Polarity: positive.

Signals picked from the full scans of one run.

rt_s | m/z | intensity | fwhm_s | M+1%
803 | 165.981 | 3.0e1 | 4 | -
803 | 144.985 | 2.0e1 | 4 | -
803 | 166.957 | 1.4e1 | 4 | -
803 | 149.992 | 1.3e1 | 3 | -
804 | 154.977 | 7.0e1 | 6 | -
805 | 139.991 | 6.7e1 | 6 | -
805 | 153.959 | 2.0e1 | 5 | -
805 | 100.020 | 1.5e1 | 4 | -
805 | 126.969 | 1.0e1 | 4 | -
806 | 101.504 | 5.5e0 | 4 | -
807 | 102.027 | 9.1e0 | 4 | -
807 | 531.339 | 8.3e0 | 4 | -
807 | 145.954 | 2.3e1 | 8 | -
808 | 139.987 | 7.0e1 | 4 | -
809 | 113.965 | 2.1e1 | 7 | -
809 | 145.962 | 2.4e1 | 5 | -
809 | 158.002 | 1.0e1 | 4 | -
810 | 101.076 | 2.3e1 | 5 | -
810 | 128.955 | 1.1e1 | 5 | -
811 | 144.982 | 2.1e1 | 4 | -
811 | 126.969 | 1.4e1 | 4 | -
812 | 112.520 | 4.8e1 | 29 | -
813 | 146.971 | 6.8e0 | 3 | -
814 | 101.072 | 4.4e1 | 22 | -
814 | 101.010 | 9.7e0 | 11 | -
814 | 476.393 | 6.1e0 | 3 | -
815 | 399.357 | 1.2e1 | 7 | -
815 | 154.969 | 6.5e1 | 2 | -
815 | 195.990 | 3.5e1 | 8 | -
815 | 140.957 | 2.6e1 | 6 | -
815 | 153.952 | 1.3e1 | 4 | -
816 | 139.992 | 7.4e1 | 9 | -
816 | 124.960 | 1.1e1 | 4 | -
816 | 151.967 | 5.3e0 | 5 | -
817 | 183.969 | 2.6e1 | 4 | -
817 | 142.992 | 2.5e1 | 8 | -
817 | 155.968 | 1.0e1 | 3 | -
817 | 601.522 | 5.1e0 | 6 | -
818 | 102.082 | 4.1e0 | 4 | -
818 | 115.969 | 1.7e1 | 7 | -
819 | 166.964 | 1.3e1 | 3 | -
820 | 110.020 | 5.8e1 | 23 | -
820 | 552.515 | 1.3e1 | 4 | -
820 | 475.333 | 8.1e0 | 4 | -
820 | 476.416 | 8.1e0 | 4 | -
820 | 548.510 | 1.2e1 | 7 | -
821 | 147.054 | 4.1e0 | 3 | -
822 | 113.019 | 4.6e1 | 17 | -
823 | 126.975 | 1.1e1 | 9 | -
823 | 143.965 | 7.1e1 | 8 | -
823 | 241.886 | 2.6e1 | 6 | -
823 | 100.010 | 2.0e1 | 10 | -
823 | 565.526 | 9.1e0 | 2 | -
823 | 149.975 | 5.2e0 | 6 | -
824 | 429.305 | 1.2e1 | 6 | -
825 | 108.021 | 1.5e1 | 9 | -
826 | 109.025 | 7.1e0 | 4 | -
826 | 114.020 | 1.7e1 | 6 | -
827 | 141.001 | 5.6e1 | 5 | -
827 | 187.978 | 1.4e1 | 6 | -
827 | 156.991 | 1.2e1 | 3 | -
827 | 112.975 | 7.1e0 | 5 | -
827 | 197.016 | 6.1e0 | 5 | -
827 | 245.880 | 1.2e1 | 2 | -
828 | 137.977 | 1.4e1 | 3 | -
829 | 115.968 | 1.0e1 | 5 | -
830 | 165.987 | 2.6e1 | 6 | -
830 | 517.424 | 7.1e0 | 4 | -
830 | 109.528 | 5.3e0 | 5 | -
830 | 295.891 | 6.1e0 | 6 | -
831 | 100.510 | 7.3e1 | 77 | -
831 | 139.988 | 5.9e1 | 5 | -
831 | 796.525 | 9.4e0 | 5 | -
831 | 140.998 | 6.0e1 | 3 | -
831 | 443.329 | 1.6e1 | 5 | -
831 | 650.651 | 1.1e1 | 5 | -
831 | 488.476 | 5.1e0 | 3 | -
832 | 111.523 | 7.9e1 | 47 | -
832 | 158.964 | 3.6e1 | 3 | -
832 | 145.958 | 2.9e1 | 5 | -
832 | 480.447 | 1.2e1 | 7 | -
833 | 546.474 | 9.1e0 | 4 | -
835 | 143.961 | 7.2e1 | 6 | -
835 | 195.999 | 4.1e1 | 3 | -
835 | 101.075 | 3.8e1 | 7 | -
835 | 113.019 | 5.4e1 | 11 | -
835 | 443.357 | 2.1e1 | 5 | -
835 | 578.548 | 1.8e1 | 5 | -
835 | 101.009 | 1.5e1 | 6 | -
836 | 114.015 | 1.3e1 | 9 | -
836 | 139.992 | 5.9e1 | 2 | -
836 | 594.573 | 1.5e1 | 9 | -
836 | 185.998 | 1.4e1 | 4 | -
836 | 108.018 | 7.8e0 | 3 | -
837 | 241.889 | 3.1e1 | 5 | -
837 | 478.435 | 2.1e1 | 3 | -
838 | 490.424 | 1.8e1 | 5 | -
838 | 582.601 | 1.4e1 | 8 | -
838 | 581.549 | 1.4e1 | 5 | -
839 | 145.954 | 2.9e1 | 6 | -
839 | 100.015 | 2.3e1 | 5 | -
839 | 487.345 | 2.3e1 | 4 | -
839 | 648.609 | 1.0e1 | 4 | -
839 | 600.588 | 9.1e0 | 4 | -
839 | 241.884 | 3.2e1 | 5 | -
840 | 139.988 | 6.9e1 | 3 | -
840 | 158.969 | 4.5e1 | 6 | -
840 | 476.428 | 1.3e1 | 6 | -
840 | 138.972 | 9.1e0 | 2 | -
841 | 224.994 | 3.0e1 | 6 | -
841 | 188.971 | 1.0e1 | 8 | -
841 | 125.968 | 9.1e0 | 4 | -
841 | 166.955 | 9.0e0 | 4 | -
842 | 563.501 | 5.1e0 | 5 | -
842 | 566.596 | 1.3e1 | 4 | -
843 | 113.014 | 4.2e1 | 11 | -
843 | 101.513 | 1.3e1 | 5 | -
843 | 568.570 | 1.4e1 | 4 | -
844 | 110.020 | 6.0e1 | 21 | -
844 | 464.466 | 1.1e1 | 3 | -
844 | 538.490 | 2.1e1 | 2 | -
844 | 108.019 | 1.2e1 | 4 | -
844 | 101.017 | 1.1e1 | 5 | -
844 | 256.898 | 9.4e0 | 4 | -
844 | 577.531 | 9.1e0 | 3 | -
844 | 660.610 | 9.1e0 | 5 | -
845 | 143.962 | 7.5e1 | 8 | -
845 | 560.505 | 1.5e1 | 5 | -
845 | 115.970 | 1.4e1 | 4 | -
845 | 663.472 | 1.2e1 | 5 | -
846 | 616.600 | 1.7e1 | 4 | -
846 | 285.921 | 1.0e1 | 4 | -
846 | 480.454 | 1.7e1 | 4 | -
846 | 634.594 | 1.4e1 | 5 | -
846 | 140.944 | 1.1e1 | 4 | -
847 | 111.520 | 7.9e1 | 10 | -
847 | 101.071 | 4.1e1 | 25 | -
847 | 485.139 | 1.4e1 | 4 | -
847 | 156.989 | 1.2e1 | 5 | -
847 | 567.557 | 1.1e1 | 5 | -
848 | 487.373 | 2.8e1 | 4 | -
848 | 139.993 | 6.7e1 | 4 | -
849 | 142.986 | 2.7e1 | 3 | -
849 | 600.596 | 1.0e1 | 4 | -
849 | 101.504 | 9.1e0 | 5 | -
849 | 590.571 | 2.3e1 | 6 | -
850 | 552.560 | 2.3e1 | 4 | -
850 | 113.961 | 1.6e1 | 8 | -
850 | 578.553 | 2.5e1 | 6 | -
850 | 508.484 | 2.2e1 | 3 | -
851 | 478.432 | 2.5e1 | 4 | -
851 | 506.463 | 1.9e1 | 5 | -
852 | 158.961 | 3.4e1 | 5 | -
852 | 606.591 | 2.3e1 | 6 | -
852 | 113.016 | 4.6e1 | 4 | -
853 | 526.513 | 2.2e1 | 4 | -
853 | 626.588 | 1.3e1 | 5 | -
853 | 188.990 | 1.0e1 | 4 | -
854 | 112.518 | 5.5e1 | 33 | -
854 | 100.014 | 1.8e1 | 6 | -
854 | 195.996 | 2.2e1 | 7 | -
854 | 614.546 | 1.3e1 | 5 | -
855 | 139.988 | 5.9e1 | 13 | -
855 | 172.983 | 2.0e1 | 4 | -
855 | 101.501 | 8.1e0 | 6 | -
856 | 183.962 | 2.0e1 | 3 | -
856 | 145.954 | 3.0e1 | 3 | -
857 | 466.440 | 3.0e1 | 4 | -
857 | 143.960 | 7.3e1 | 8 | -
857 | 492.453 | 3.2e1 | 4 | -
857 | 245.866 | 1.9e1 | 5 | -
858 | 101.506 | 1.4e1 | 4 | -
858 | 540.518 | 2.4e1 | 3 | -
859 | 751.507 | 1.1e1 | 4 | -
860 | 487.362 | 2.8e1 | 4 | -
860 | 141.966 | 5.9e1 | 4 | -
861 | 522.488 | 3.2e1 | 6 | -
861 | 565.540 | 1.4e1 | 5 | -
862 | 141.963 | 5.3e1 | 4 | -
862 | 113.017 | 4.8e1 | 7 | -
862 | 101.073 | 3.9e1 | 3 | -
862 | 502.439 | 1.4e1 | 3 | -
862 | 642.558 | 1.3e1 | 7 | -
862 | 101.513 | 9.1e0 | 3 | -
864 | 143.965 | 6.5e1 | 4 | -
865 | 139.989 | 6.3e1 | 5 | -
865 | 245.864 | 1.3e1 | 5 | -
865 | 532.383 | 8.1e0 | 4 | -
865 | 621.635 | 1.8e1 | 3 | -
866 | 590.515 | 1.9e1 | 4 | -
866 | 672.616 | 1.4e1 | 4 | -
866 | 138.970 | 1.0e1 | 6 | -
867 | 139.992 | 5.7e1 | 7 | -
867 | 566.549 | 2.8e1 | 4 | -
868 | 186.978 | 7.6e1 | 4 | -
868 | 158.956 | 1.7e1 | 6 | -
869 | 355.287 | 4.2e1 | 4 | -
869 | 501.396 | 1.5e1 | 5 | -
869 | 513.465 | 9.1e0 | 5 | -
870 | 139.988 | 5.4e1 | 5 | -
